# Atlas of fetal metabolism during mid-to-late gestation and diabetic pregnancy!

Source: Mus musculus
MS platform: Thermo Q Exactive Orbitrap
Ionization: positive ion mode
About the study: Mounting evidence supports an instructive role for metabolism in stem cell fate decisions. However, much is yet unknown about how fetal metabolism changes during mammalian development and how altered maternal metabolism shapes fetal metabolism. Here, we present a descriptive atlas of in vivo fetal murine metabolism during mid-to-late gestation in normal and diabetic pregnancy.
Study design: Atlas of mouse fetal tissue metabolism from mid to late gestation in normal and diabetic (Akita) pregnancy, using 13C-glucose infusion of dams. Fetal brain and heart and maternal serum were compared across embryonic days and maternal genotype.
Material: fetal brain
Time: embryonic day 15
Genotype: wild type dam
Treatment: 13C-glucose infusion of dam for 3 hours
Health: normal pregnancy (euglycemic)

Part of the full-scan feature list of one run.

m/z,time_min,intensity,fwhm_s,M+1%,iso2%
838.6103,17.14,8.9e3,17,-,-
702.6706,17.14,8.1e3,38,-,-
826.6374,17.14,6.8e3,21,-,-
198.9225,17.20,5.9e4,59,-,-
137.9801,17.20,4.0e4,91,-,-
176.9386,17.20,3.0e4,21,-,-
153.9576,17.20,2.4e4,91,-,-
94.9552,17.20,2.2e4,28,-,-
290.0040,17.20,1.7e4,52,-,-
582.7070,17.20,1.3e4,45,-,-
610.7028,17.20,8.8e3,42,-,-
200.9209,17.20,7.5e3,55,-,-
176.8486,17.25,2.8e4,24,-,-
94.9197,17.25,2.3e4,21,-,-
160.8786,17.25,2.1e4,34,-,-
89.0690,17.25,2.1e4,34,-,-
157.9794,17.25,1.2e4,69,-,-
250.0640,17.25,9.4e3,59,-,-
634.7156,17.25,8.9e3,38,-,-
212.0602,17.31,2.9e4,24,-,-
240.8860,17.31,1.3e4,52,-,-
101.0713,17.31,5.9e3,158,-,-
694.6833,17.37,7.4e3,38,-,-
250.0914,17.43,7.5e3,25,-,-
350.8471,17.43,6.4e3,18,-,-
176.8509,17.49,6.7e3,24,-,-
212.1305,17.55,3.1e4,42,-,-
250.0942,17.55,6.6e3,28,-,-
212.0622,17.61,3.6e4,24,-,-
212.0099,17.61,1.9e4,28,-,-
118.1206,17.61,8.5e3,276,-,-
118.0725,17.61,6.0e3,53,-,-
678.6526,17.67,9.5e3,14,-,-
212.0780,17.67,7.0e3,17,-,-
200.1833,17.67,5.6e3,325,-,-
778.6097,17.67,5.5e3,14,-,-
838.6101,17.72,8.3e3,17,-,-
578.6971,17.72,6.4e3,14,-,-
840.6108,17.72,5.7e3,14,-,-
336.8097,17.78,1.6e4,31,-,-
418.7552,17.78,1.0e4,24,-,-
374.7748,17.78,8.6e3,17,-,-
536.6676,17.78,8.4e3,24,-,-
118.0527,17.78,7.4e3,235,-,-
456.7205,17.78,5.9e3,21,-,-
200.1642,17.78,5.4e3,210,-,-
234.8649,17.84,2.9e4,28,16,38
254.8645,17.84,2.3e4,35,-,-
290.8316,17.84,2.1e4,31,-,-
372.7772,17.84,1.7e4,28,-,-
332.7881,17.84,1.5e4,31,-,-
454.7236,17.84,1.1e4,28,-,-
292.8298,17.84,8.9e3,28,-,-
402.7812,17.84,6.6e3,24,-,-
128.0706,17.84,6.2e3,328,-,-
198.1233,17.84,5.4e3,228,-,-
376.8018,17.84,5.1e3,17,-,-
462.1450,17.84,4.8e3,300,-,-
100.0396,17.84,4.7e3,200,-,-
177.0545,17.84,4.4e3,117,-,-
250.8429,17.90,3.2e4,35,-,-
172.9192,17.90,2.9e4,73,-,-
320.8362,17.90,1.3e4,45,-,-
216.9089,17.90,1.2e4,73,-,-
212.8516,17.90,1.0e4,28,-,-
332.8411,17.90,9.7e3,28,-,-
520.6931,17.90,8.5e3,31,-,-
252.8407,17.90,6.7e3,28,-,-
440.7465,17.90,5.9e3,17,-,-
387.9626,17.90,5.6e3,21,-,-
187.0962,17.90,5.4e3,304,-,-
117.1388,17.90,5.1e3,262,-,-
152.9200,17.95,4.0e4,38,12,26
212.1273,17.95,3.9e4,52,-,-
194.8768,17.95,3.6e4,38,-,-
274.8577,17.95,2.5e4,24,-,-
238.8907,17.95,1.9e4,38,-,-
356.8031,17.95,1.8e4,35,-,-
316.8146,17.95,1.7e4,24,-,-
438.7498,17.95,1.3e4,35,-,-
250.8965,17.95,9.5e3,24,-,-
235.9028,17.95,9.0e3,56,-,-
410.8185,17.95,8.7e3,17,-,-
276.8557,17.95,8.6e3,17,-,-
504.7193,17.95,8.3e3,31,-,-
139.9778,17.95,7.4e3,94,-,-
358.8010,17.95,6.9e3,17,-,-
342.8268,17.95,5.5e3,21,-,-
151.0864,17.95,4.6e3,172,-,-
218.8913,18.01,3.9e4,25,-,-
220.8893,18.01,1.2e4,28,-,-
174.8958,18.01,1.2e4,31,-,-
422.7752,18.01,1.1e4,24,-,-
316.8675,18.01,7.4e3,17,-,-
244.9247,18.01,7.3e3,18,-,-
294.8854,18.01,7.2e3,17,-,-
282.8802,18.01,6.5e3,14,-,-
212.9116,18.01,5.1e3,14,-,-
212.0596,18.07,3.6e4,28,-,-
234.8694,18.07,2.9e4,21,-,-
